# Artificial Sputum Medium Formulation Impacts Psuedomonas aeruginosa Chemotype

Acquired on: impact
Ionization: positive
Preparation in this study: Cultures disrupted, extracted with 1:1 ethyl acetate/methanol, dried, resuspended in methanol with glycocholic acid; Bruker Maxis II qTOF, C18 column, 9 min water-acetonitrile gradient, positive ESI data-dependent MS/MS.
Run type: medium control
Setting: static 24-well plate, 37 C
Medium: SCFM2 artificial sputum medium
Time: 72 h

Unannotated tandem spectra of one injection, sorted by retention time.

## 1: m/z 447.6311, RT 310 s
184.074 4
268.097 62
269.102 12
270.102 5
280.063 15
298.076 15
305.080 100
306.083 6
314.086 45
315.088 7
316.087 8
324.058 5
334.099 5
342.068 7

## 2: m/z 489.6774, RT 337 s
268.098 19
269.099 5
280.066 4
305.081 11
314.085 12
319.095 24
320.100 4
328.102 22
333.111 100
334.115 10
342.117 52
343.120 5
370.097 4
489.677 8

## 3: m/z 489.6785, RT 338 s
268.096 25
269.101 5
280.065 7
305.081 11
314.085 13
319.096 34
328.102 31
329.106 4
333.111 100
334.114 13
342.117 69
343.120 7
370.095 7
489.679 14

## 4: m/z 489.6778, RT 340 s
268.096 23
269.099 5
280.065 5
298.074 6
305.080 14
314.086 14
319.097 36
328.101 31
333.112 100
334.115 14
342.117 73
343.119 9
370.097 6
489.679 15

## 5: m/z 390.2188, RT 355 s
134.098 5
149.025 13
167.070 7
172.112 4
213.104 12
241.137 8
256.109 4
257.140 12
258.156 4
269.130 13
271.144 31
283.145 12
359.191 6
390.217 100

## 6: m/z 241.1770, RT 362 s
98.975 100
99.976 3
116.986 18
140.003 4
158.995 10
160.989 3
223.097 2
241.177 3

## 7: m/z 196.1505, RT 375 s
73.048 18
91.059 12
99.062 15
121.067 9
122.994 13
142.958 16
151.074 9
152.047 18
168.070 11
169.075 100
169.139 16
170.082 10
173.985 11
179.059 34

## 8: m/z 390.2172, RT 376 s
92.053 6
130.064 7
240.139 6
241.132 14
244.134 11
257.142 6
259.155 6
269.126 25
271.144 22
273.959 6
283.145 8
314.102 5
372.211 6
390.217 100

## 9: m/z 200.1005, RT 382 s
98.951 6
98.976 100
101.013 6
116.988 11
117.068 10
126.968 8
131.043 6
138.069 12
144.052 6
145.064 9
147.073 16
156.078 10
185.998 8
189.060 8

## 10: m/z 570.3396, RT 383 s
104.107 30
124.999 10
166.063 11
184.072 100
185.074 8
222.089 8
238.082 5
256.094 22
281.101 4
299.113 16
312.122 18
383.207 7
412.212 5
428.202 4

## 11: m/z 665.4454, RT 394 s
133.083 2
184.073 7
185.079 2
239.995 2
285.124 2
314.211 2
325.090 2
335.126 2
384.654 2
409.357 2
495.227 2
495.291 2
624.259 2
665.444 100

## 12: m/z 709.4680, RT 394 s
86.098 7
124.997 5
184.073 100
185.077 5
206.046 3
210.086 4
279.156 4
327.119 3
482.235 3
491.036 3
581.299 4
632.903 4
638.253 3
709.471 63

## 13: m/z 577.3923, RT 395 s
116.056 2
136.062 1
164.091 1
184.074 3
228.119 1
232.060 2
233.067 1
254.100 1
257.108 2
338.228 2
519.274 2
525.898 3
543.904 3
577.392 100

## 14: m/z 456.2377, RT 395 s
123.041 7
196.016 6
211.099 17
230.152 6
238.055 8
249.109 7
363.950 7
383.851 5
392.184 100
393.187 32
410.197 98
411.196 29
413.207 6
454.252 7

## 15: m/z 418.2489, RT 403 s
71.077 3
184.071 6
218.154 4
269.147 4
270.148 5
271.180 7
272.165 3
285.167 3
297.159 7
298.157 3
299.175 14
311.177 8
325.196 4
418.249 100

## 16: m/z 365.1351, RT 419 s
77.037 5
105.000 6
105.071 6
106.997 5
164.152 5
183.174 5
185.040 5
195.069 5
210.078 7
216.137 5
243.102 7
248.026 6
341.235 5
365.136 100

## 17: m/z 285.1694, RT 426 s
92.061 7
95.086 15
118.999 37
121.013 100
137.008 50
138.007 6
140.145 6
153.004 16
155.010 8
174.056 7
175.063 13
186.056 20
237.101 5
240.234 5

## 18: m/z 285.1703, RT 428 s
67.059 5
115.963 6
118.996 10
121.014 100
122.014 10
123.007 5
137.008 39
139.003 6
153.003 10
158.113 6
175.062 7
186.054 8
203.090 9
210.080 10

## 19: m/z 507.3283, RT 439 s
95.088 1
124.054 2
128.047 2
141.050 2
142.066 4
165.083 3
184.073 1
210.077 3
232.103 1
262.115 2
284.980 1
289.216 2
352.198 2
507.329 100

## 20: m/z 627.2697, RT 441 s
238.085 11
242.112 10
267.089 16
268.097 94
269.102 15
314.140 20
525.895 15
526.901 10
535.189 59
536.186 27
537.192 10
581.226 100
582.230 35
627.272 26

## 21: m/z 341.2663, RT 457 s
131.082 3
163.074 5
164.156 4
188.120 3
195.105 5
198.217 3
210.130 8
210.149 3
240.238 3
241.176 3
274.127 3
301.141 3
339.036 4
341.264 100

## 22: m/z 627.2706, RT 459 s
211.100 19
267.086 15
268.097 20
269.104 8
270.113 26
271.118 9
312.122 100
313.127 24
314.140 30
315.147 13
316.143 8
581.228 62
582.236 17
627.266 19

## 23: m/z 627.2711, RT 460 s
211.099 39
242.116 20
266.075 13
267.089 39
268.094 37
270.112 25
312.123 99
313.127 22
314.137 38
316.153 24
579.210 13
581.228 100
582.231 41
627.271 47

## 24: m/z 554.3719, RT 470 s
102.096 4
118.065 4
131.095 5
154.061 4
184.075 6
251.052 6
307.116 4
331.205 4
363.173 5
389.245 8
391.224 4
529.363 7
552.658 4
554.371 100

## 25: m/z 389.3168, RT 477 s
101.005 6
130.027 20
143.085 13
148.039 100
176.143 6
194.119 8
195.120 6
226.117 6
260.164 70
261.079 6
261.165 7
268.093 7
296.328 7
370.179 9

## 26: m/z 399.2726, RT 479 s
136.934 5
139.072 9
170.072 6
175.006 6
184.076 6
195.067 5
195.981 5
225.166 9
228.012 5
283.268 8
297.242 5
314.200 5
360.101 5
399.272 100

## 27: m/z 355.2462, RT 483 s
86.097 9
99.062 9
105.075 9
109.077 6
109.100 7
114.054 8
141.060 6
142.160 6
143.087 7
150.102 10
207.146 7
210.077 7
211.064 6
355.245 100

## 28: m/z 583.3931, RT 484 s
155.010 3
157.103 2
192.108 2
199.112 3
207.114 2
252.089 5
275.146 3
308.151 4
323.174 13
324.183 3
505.336 3
526.892 4
527.903 2
583.392 100

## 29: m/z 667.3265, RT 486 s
95.084 7
184.076 39
224.956 8
232.055 7
247.115 8
252.089 18
289.136 7
311.289 16
323.174 45
324.181 10
345.159 100
346.160 24
450.343 7
553.685 8

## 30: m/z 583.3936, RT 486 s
95.091 2
116.067 2
123.036 2
131.086 3
213.091 2
232.060 3
267.082 4
283.265 3
297.166 2
383.183 2
448.306 2
525.892 4
543.899 3
583.394 100

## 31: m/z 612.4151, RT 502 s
131.088 2
157.103 6
159.078 3
195.135 3
262.875 2
273.173 3
331.164 3
336.115 2
383.222 4
389.260 2
448.300 3
512.879 2
563.384 2
612.412 100

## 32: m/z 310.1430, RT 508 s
109.100 4
123.081 6
145.021 5
165.142 7
191.033 5
205.132 6
238.079 4
239.058 10
240.063 100
241.070 14
242.070 6
282.077 5
288.133 5
310.139 5

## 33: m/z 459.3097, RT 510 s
81.075 4
109.104 4
157.081 3
181.083 5
197.130 3
198.224 3
226.100 3
232.060 3
253.122 7
308.132 3
403.204 4
437.321 3
457.349 64
459.309 100

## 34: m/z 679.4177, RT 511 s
136.060 1
182.084 1
184.074 1
197.082 1
217.106 1
268.122 1
268.993 1
350.195 1
436.741 1
641.938 1
677.398 1
677.434 1
677.514 1
679.417 100

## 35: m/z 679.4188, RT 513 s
184.075 1
210.084 1
323.182 1
661.247 1
677.411 1
679.418 100

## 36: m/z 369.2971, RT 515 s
85.069 4
86.062 5
95.083 3
120.083 4
191.129 5
211.146 3
216.142 3
223.097 3
232.061 4
269.273 4
282.233 4
288.157 3
297.139 3
369.297 100

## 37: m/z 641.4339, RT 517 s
107.072 2
118.123 2
139.076 2
175.131 3
184.072 8
186.126 4
210.081 5
329.192 2
389.255 2
504.338 2
513.320 2
520.203 2
634.970 2
641.435 100

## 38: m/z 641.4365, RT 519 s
59.049 2
80.950 2
87.104 3
126.128 2
184.072 3
265.143 2
383.180 2
386.236 2
389.250 2
437.146 2
474.255 2
505.305 4
610.132 2
641.433 100

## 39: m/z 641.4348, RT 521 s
118.094 4
128.079 5
149.023 4
232.063 5
251.122 4
268.095 6
281.153 4
285.193 4
341.305 4
389.193 5
418.981 5
505.307 5
531.323 4
641.433 100

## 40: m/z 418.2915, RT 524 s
94.067 4
95.087 4
137.058 4
161.006 4
185.111 4
210.081 27
233.097 4
241.179 4
257.191 4
261.184 4
306.165 30
341.264 4
416.289 4
418.294 100

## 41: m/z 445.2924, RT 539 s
71.089 5
149.096 4
151.075 3
173.104 4
178.045 3
181.132 4
210.084 4
232.058 4
333.168 17
334.177 4
389.231 24
390.233 9
426.242 4
445.293 100

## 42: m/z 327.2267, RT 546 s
77.017 26
80.057 20
83.091 25
98.987 23
109.099 19
135.077 29
186.221 100
186.885 20
210.078 29
242.244 25
271.112 20
284.295 39
285.297 25
327.224 50

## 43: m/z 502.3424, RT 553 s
171.099 2
213.101 4
227.125 1
241.096 14
242.101 1
243.113 2
244.120 1
313.276 1
374.187 3
375.196 3
389.214 1
483.367 1
500.326 2
502.342 100

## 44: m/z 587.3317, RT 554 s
115.035 2
123.041 2
243.083 2
243.127 3
245.080 2
468.322 3
525.902 2
526.892 2
527.902 4
529.888 4
530.392 2
531.266 3
585.457 5
587.334 100

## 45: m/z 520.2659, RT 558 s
159.070 6
169.084 4
274.047 9
287.054 5
381.300 8
386.173 65
387.178 30
388.185 5
444.218 6
463.305 16
479.277 9
480.272 4
518.365 8
520.266 100

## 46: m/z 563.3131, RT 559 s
128.081 7
171.079 13
282.279 7
300.906 7
310.309 7
357.185 7
385.183 7
427.857 6
520.265 14
524.325 11
529.891 9
561.405 6
561.489 7
563.313 100

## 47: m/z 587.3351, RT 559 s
87.046 2
99.079 2
122.086 4
246.220 2
311.265 2
313.923 7
329.161 4
339.164 2
529.893 5
530.900 4
585.368 10
585.446 7
585.524 3
587.334 100

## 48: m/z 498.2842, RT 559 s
213.102 11
241.092 15
243.113 8
253.073 10
254.079 10
265.074 12
266.076 7
364.190 100
365.194 38
374.184 14
375.199 11
440.243 9
441.214 11
498.286 12

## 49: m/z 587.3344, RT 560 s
145.092 3
185.077 2
238.111 3
300.903 3
355.929 3
356.940 3
526.901 4
527.893 3
529.894 5
532.276 3
585.364 27
585.447 5
585.505 3
587.333 100

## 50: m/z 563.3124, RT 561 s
123.044 11
143.088 15
157.103 13
181.122 11
254.048 14
282.281 18
300.911 21
310.313 19
357.182 14
434.237 22
451.265 16
525.330 11
525.902 16
563.312 100

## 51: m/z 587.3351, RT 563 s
136.063 6
204.083 4
232.059 4
449.283 5
526.900 17
527.909 7
529.894 5
530.891 7
547.905 5
568.351 5
585.368 100
585.445 10
585.528 8
587.333 82

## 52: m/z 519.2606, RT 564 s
163.032 8
210.077 4
259.160 3
260.164 4
269.130 5
270.135 5
308.115 3
364.175 4
386.162 3
408.231 3
517.267 4
517.359 59
517.428 4
519.262 100

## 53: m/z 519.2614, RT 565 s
112.085 2
177.090 2
217.120 2
235.137 2
260.164 4
261.089 3
269.130 2
363.170 3
447.306 2
459.351 2
516.675 3
517.243 4
517.363 49
519.262 100

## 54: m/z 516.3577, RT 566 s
139.079 2
193.080 3
256.134 4
269.127 4
290.071 2
307.113 3
323.156 2
363.170 3
380.191 2
402.217 5
403.230 5
419.221 2
514.353 5
516.358 100

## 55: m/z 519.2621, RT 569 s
85.063 2
191.100 2
228.138 2
251.043 2
257.126 2
274.047 2
308.113 2
347.178 2
363.173 4
403.225 2
503.243 2
517.362 36
517.526 2
519.259 100

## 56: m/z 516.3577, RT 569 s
81.072 2
255.109 6
269.121 3
270.134 3
271.142 3
307.107 4
363.172 7
364.172 3
402.219 3
406.218 2
419.240 5
475.297 2
514.350 3
516.358 100

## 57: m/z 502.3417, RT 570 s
159.070 1
213.100 2
229.109 1
230.111 1
241.095 13
242.100 2
243.112 2
360.174 1
361.180 1
374.185 4
375.189 4
388.207 1
484.335 1
502.342 100

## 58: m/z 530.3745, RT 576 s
129.059 1
241.134 2
262.186 1
269.130 4
271.146 3
297.159 2
299.176 1
363.167 2
402.220 2
403.222 3
404.229 2
528.287 2
528.357 4
530.374 100

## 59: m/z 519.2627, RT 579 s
138.129 2
176.063 2
232.061 3
251.082 2
315.694 2
364.173 2
389.200 3
390.213 2
408.234 3
419.234 3
516.350 3
517.307 2
517.365 31
519.260 100

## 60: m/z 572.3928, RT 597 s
202.122 12
220.133 9
247.107 13
248.093 11
248.129 36
331.167 8
359.230 10
400.245 15
460.273 19
461.301 15
462.305 6
512.372 13
570.403 6
572.395 100
